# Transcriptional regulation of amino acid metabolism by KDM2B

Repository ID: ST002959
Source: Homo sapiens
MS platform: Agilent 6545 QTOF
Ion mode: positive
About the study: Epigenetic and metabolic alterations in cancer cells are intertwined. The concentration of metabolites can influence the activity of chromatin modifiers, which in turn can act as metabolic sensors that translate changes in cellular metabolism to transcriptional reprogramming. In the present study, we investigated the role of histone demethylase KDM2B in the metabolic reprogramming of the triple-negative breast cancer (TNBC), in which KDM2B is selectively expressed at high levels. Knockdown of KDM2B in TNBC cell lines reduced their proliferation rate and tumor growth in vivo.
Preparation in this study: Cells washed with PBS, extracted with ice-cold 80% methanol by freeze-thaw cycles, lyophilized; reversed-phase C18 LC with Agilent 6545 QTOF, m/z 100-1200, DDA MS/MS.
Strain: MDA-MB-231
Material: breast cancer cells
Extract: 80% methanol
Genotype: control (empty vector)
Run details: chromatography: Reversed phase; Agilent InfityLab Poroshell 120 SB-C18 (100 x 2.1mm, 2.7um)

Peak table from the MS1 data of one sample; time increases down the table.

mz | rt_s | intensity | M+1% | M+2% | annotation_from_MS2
180.174 | 771 | 1.7e6 | - | - |
331.258 | 771 | 1.6e6 | 17 | - |
412.261 | 780 | 1.9e6 | 51 | - |
419.269 | 782 | 1.4e8 | 48 | - |
837.532 | 782 | 6.7e7 | 46 | 14 |
430.259 | 782 | 2.1e6 | 47 | - |
228.195 | 782 | 1.0e7 | 15 | - |
441.797 | 782 | 4.4e6 | 43 | - |
273.253 | 782 | 1.7e6 | 16 | - |
225.148 | 784 | 2.1e6 | - | - |
279.092 | 784 | 1.6e6 | 17 | - |
393.285 | 789 | 2.8e8 | 23 | 3 |
376.259 | 789 | 1.4e8 | 22 | 3 |
768.539 | 789 | 3.4e7 | 49 | 13 |
451.326 | 789 | 1.3e7 | 26 | 4 |
408.285 | 789 | 6.2e6 | 24 | 4 |
751.509 | 789 | 5.1e6 | 43 | 13 |
796.568 | 789 | 4.7e6 | 54 | 11 |
477.378 | 789 | 2.4e6 | 25 | 5 |
398.240 | 789 | 1.8e6 | 24 | - |
421.316 | 789 | 1.1e8 | 25 | 4 |
449.347 | 789 | 8.7e6 | 27 | - |
463.327 | 789 | 3.4e6 | 30 | 5 |
149.012 | 794 | 4.0e6 | - | - |
88.076 | 795 | 4.5e6 | - | - |
241.226 | 798 | 3.4e6 | 15 | - | C14H29N2O+
427.267 | 803 | 1.6e6 | 45 | - |
211.180 | 806 | 3.4e6 | 14 | - | C12H23N2O+
311.184 | 817 | 1.3e7 | 19 | 2 |
356.242 | 817 | 2.4e6 | 22 | - |
411.271 | 821 | 3.0e6 | 46 | - |
211.180 | 822 | 4.7e6 | 12 | - | C12H23N2O+
258.205 | 823 | 1.5e6 | 16 | - |
88.076 | 826 | 4.1e6 | - | - |
295.190 | 828 | 3.5e6 | 19 | - |
274.273 | 830 | 8.7e6 | 17 | 1 |
463.294 | 831 | 2.4e6 | 50 | - |
195.101 | 833 | 1.2e7 | 13 | - |
167.070 | 833 | 1.8e6 | 9 | - |
528.667 | 835 | 2.0e6 | 90 | - |
255.242 | 835 | 1.8e6 | 16 | - |
260.185 | 836 | 1.7e6 | 12 | - | C13H26NO4+
214.252 | 839 | 1.6e6 | - | - |
294.227 | 840 | 2.7e6 | 14 | - |
241.226 | 841 | 3.7e6 | 15 | - |
230.247 | 842 | 2.8e6 | 17 | - |
290.268 | 843 | 2.4e6 | 18 | - |
332.149 | 845 | 2.3e6 | 20 | - | C18H18O5 [M+NH4]+
305.221 | 846 | 3.5e6 | 19 | 2 |
200.237 | 847 | 1.6e6 | 13 | - | C13H30N+
262.201 | 847 | 2.1e6 | 13 | - |
273.205 | 847 | 1.7e6 | - | - |
172.169 | 849 | 2.4e6 | 10 | - |
258.206 | 852 | 1.2e7 | 16 | - |
251.127 | 852 | 1.7e6 | 15 | - |
407.112 | 852 | 1.6e6 | 26 | - |
432.238 | 853 | 1.2e7 | 27 | 4 |
460.268 | 853 | 2.5e6 | 27 | 5 |
230.248 | 854 | 2.6e7 | 15 | 1 |
415.211 | 854 | 4.3e6 | 25 | 4 |
283.273 | 858 | 1.7e6 | 19 | - |
269.258 | 858 | 1.9e6 | - | - |
293.174 | 865 | 5.5e6 | 17 | - | C17H25O4+
272.221 | 869 | 1.9e6 | 16 | - |
291.101 | 870 | 2.3e6 | 22 | - |
325.199 | 871 | 2.0e6 | 21 | - |
269.258 | 871 | 2.0e6 | 16 | - |
228.195 | 878 | 1.5e7 | 14 | - | C13H26NO2+
242.211 | 878 | 5.9e6 | - | - | C14H28NO2+
304.299 | 879 | 8.3e6 | 23 | 2 |
257.210 | 883 | 1.6e6 | - | - | C15H29O3+
271.132 | 886 | 1.6e6 | 17 | - |
343.294 | 897 | 4.4e6 | 21 | 2 | C19H39N2O3+
277.179 | 899 | 1.8e6 | 18 | - |
161.096 | 899 | 1.6e6 | 13 | - |
239.211 | 899 | 2.1e6 | - | - |
327.078 | 900 | 1.1e7 | 20 | - |
344.104 | 900 | 2.4e6 | 24 | - |
186.185 | 901 | 2.3e6 | - | - |
470.274 | 903 | 1.5e6 | 26 | - |
296.221 | 905 | 6.0e7 | 20 | 2 |
107.049 | 905 | 4.7e6 | 7 | - |
234.161 | 905 | 1.5e6 | - | - |
235.169 | 908 | 1.8e7 | 15 | - |
427.117 | 910 | 2.9e7 | 29 | 5 |
332.330 | 910 | 2.4e6 | 26 | - |
242.283 | 911 | 2.5e6 | - | - |
269.258 | 912 | 1.8e6 | - | - |
298.346 | 913 | 2.0e6 | 23 | - |
279.206 | 915 | 1.6e8 | 17 | 1 | C16H27N2O2+
219.174 | 915 | 1.7e7 | 14 | - | C15H23O+
324.263 | 915 | 4.3e6 | 19 | - |
557.406 | 915 | 3.2e6 | 37 | - | C32H53N4O4+
291.194 | 917 | 1.9e6 | 23 | - |
249.184 | 917 | 2.3e7 | 18 | 1 |
277.179 | 917 | 1.2e7 | - | - |
228.195 | 919 | 5.9e6 | 15 | - | C13H26NO2+
258.279 | 923 | 8.3e7 | 18 | 1 |
332.330 | 923 | 7.3e6 | 27 | 3 |
271.226 | 923 | 2.5e6 | 19 | - | C16H31O3+
498.268 | 923 | 2.3e6 | 28 | 6 |
257.210 | 923 | 2.1e6 | - | - |
163.075 | 924 | 1.6e6 | - | - |
360.180 | 925 | 1.8e6 | 23 | - |
425.137 | 930 | 2.5e6 | 32 | - |
279.158 | 935 | 2.8e7 | 17 | 2 |
149.023 | 936 | 5.4e6 | 8 | - |
181.049 | 936 | 3.4e6 | 13 | - |
163.038 | 936 | 3.0e6 | - | - |
205.085 | 937 | 1.7e6 | - | - |
313.142 | 937 | 2.1e7 | 22 | - |
332.330 | 937 | 1.4e7 | 25 | 3 |
91.054 | 937 | 2.5e6 | 8 | - |
358.200 | 937 | 2.0e6 | 24 | - |
330.168 | 937 | 1.7e6 | 20 | - |
310.200 | 939 | 7.1e7 | 20 | 2 |
307.201 | 939 | 4.7e7 | 18 | 2 |
219.174 | 939 | 3.4e7 | 16 | 1 |
247.168 | 939 | 5.9e6 | 21 | - | C16H23O2+
338.231 | 939 | 5.8e6 | 20 | 3 | C19H32NO4+
329.182 | 939 | 2.1e6 | - | - |
503.148 | 940 | 4.0e6 | 36 | 7 |
306.193 | 940 | 1.6e6 | - | - |
253.226 | 943 | 4.1e6 | 16 | - |
200.200 | 945 | 7.9e6 | 12 | - | C12H26NO+
279.206 | 948 | 2.2e6 | - | - | C16H27N2O2+
291.206 | 950 | 1.4e8 | 18 | - |
219.174 | 950 | 1.2e8 | 17 | 1 |
336.263 | 950 | 9.5e6 | 20 | - |
685.605 | 950 | 7.0e6 | 54 | 14 |
581.404 | 950 | 5.7e6 | 39 | 7 |
323.232 | 950 | 2.8e6 | 21 | - |
293.174 | 952 | 3.2e6 | 17 | - |
285.241 | 959 | 2.4e7 | 17 | - |
271.226 | 959 | 2.3e7 | 17 | - |
288.252 | 959 | 9.0e6 | 17 | - |
316.283 | 959 | 3.1e6 | 19 | - |
284.330 | 959 | 2.5e6 | - | - |
293.174 | 961 | 3.2e6 | 18 | - |
335.232 | 964 | 1.7e6 | 25 | - |
399.250 | 965 | 2.6e6 | 19 | - | C18H40O7P+
255.231 | 968 | 2.2e6 | 18 | - | C16H31O2+
310.236 | 968 | 8.4e6 | 20 | - |
360.361 | 968 | 3.7e6 | 26 | - |
299.304 | 968 | 1.7e6 | - | - |
319.200 | 970 | 1.1e7 | 19 | 3 |
336.227 | 970 | 1.8e6 | 20 | - | C18H30N3O3+
288.252 | 978 | 4.9e6 | 16 | - | C16H34NO3+
271.226 | 978 | 3.9e6 | 16 | - |
285.241 | 978 | 3.2e6 | 16 | - | C17H33O3+
253.215 | 978 | 1.9e6 | 16 | - | C16H29O2+
304.248 | 979 | 3.5e6 | 18 | - |
199.168 | 979 | 1.8e6 | - | - |
360.361 | 982 | 6.2e6 | 27 | 4 | C25H46N+
325.320 | 983 | 2.0e6 | 17 | - |
284.294 | 987 | 2.1e6 | - | - |
288.252 | 988 | 2.7e6 | 22 | - | C16H34NO3+
271.226 | 989 | 6.3e6 | 21 | - |
285.241 | 989 | 3.5e6 | 20 | - | C17H33O3+
253.215 | 989 | 1.9e6 | 19 | - | C16H29O2+
299.257 | 990 | 1.7e6 | 20 | - |
281.247 | 991 | 2.0e6 | 16 | - | C18H33O2+
229.198 | 991 | 1.8e6 | - | - |
244.190 | 992 | 3.9e6 | 17 | - | C13H26NO3+
228.195 | 993 | 1.4e7 | - | - | C13H26NO2+
390.284 | 999 | 1.9e6 | - | - |
104.107 | 1000 | 2.3e6 | - | - |
271.226 | 1004 | 3.5e6 | 22 | - | C16H31O3+
285.241 | 1004 | 1.9e6 | 20 | - |
104.107 | 1007 | 2.8e6 | - | - |
281.258 | 1012 | 3.1e6 | 17 | 18 |
360.322 | 1012 | 1.7e6 | 26 | - |
338.341 | 1013 | 1.2e8 | 24 | 3 | C22H44NO+
732.739 | 1013 | 2.5e7 | 57 | 17 |
383.398 | 1013 | 4.6e6 | 21 | - |
316.311 | 1013 | 1.9e6 | - | - |
299.257 | 1017 | 7.9e6 | 20 | - |
313.273 | 1017 | 6.0e6 | 21 | - |
316.283 | 1019 | 3.3e6 | 20 | - |
271.226 | 1020 | 1.8e6 | - | - | C16H31O3+
283.262 | 1020 | 1.7e6 | 18 | - |
376.342 | 1023 | 6.7e6 | 26 | 4 |
359.314 | 1023 | 4.1e6 | - | - | MG 18:0, C21H42O4 [M+H]+
363.171 | 1023 | 3.1e6 | 27 | - |
310.310 | 1024 | 1.1e7 | 21 | 2 |
251.046 | 1024 | 5.9e6 | 13 | - |
704.707 | 1024 | 2.1e6 | 59 | 19 |
537.533 | 1025 | 7.4e6 | - | - |
419.315 | 1028 | 2.3e7 | 27 | 5 |
88.112 | 1029 | 8.3e6 | - | - |
538.537 | 1030 | 2.8e6 | - | - |
379.237 | 1031 | 1.6e6 | - | - |
391.283 | 1040 | 1.1e7 | 25 | 4 |
475.295 | 1040 | 3.3e6 | 36 | - |
102.128 | 1042 | 2.4e7 | 7 | - |
438.440 | 1046 | 1.8e6 | - | - |
299.257 | 1046 | 1.7e6 | 23 | - | C18H35O3+
447.346 | 1046 | 1.7e6 | 33 | - |
336.325 | 1048 | 2.7e6 | 29 | - |
464.372 | 1052 | 2.9e6 | - | - |
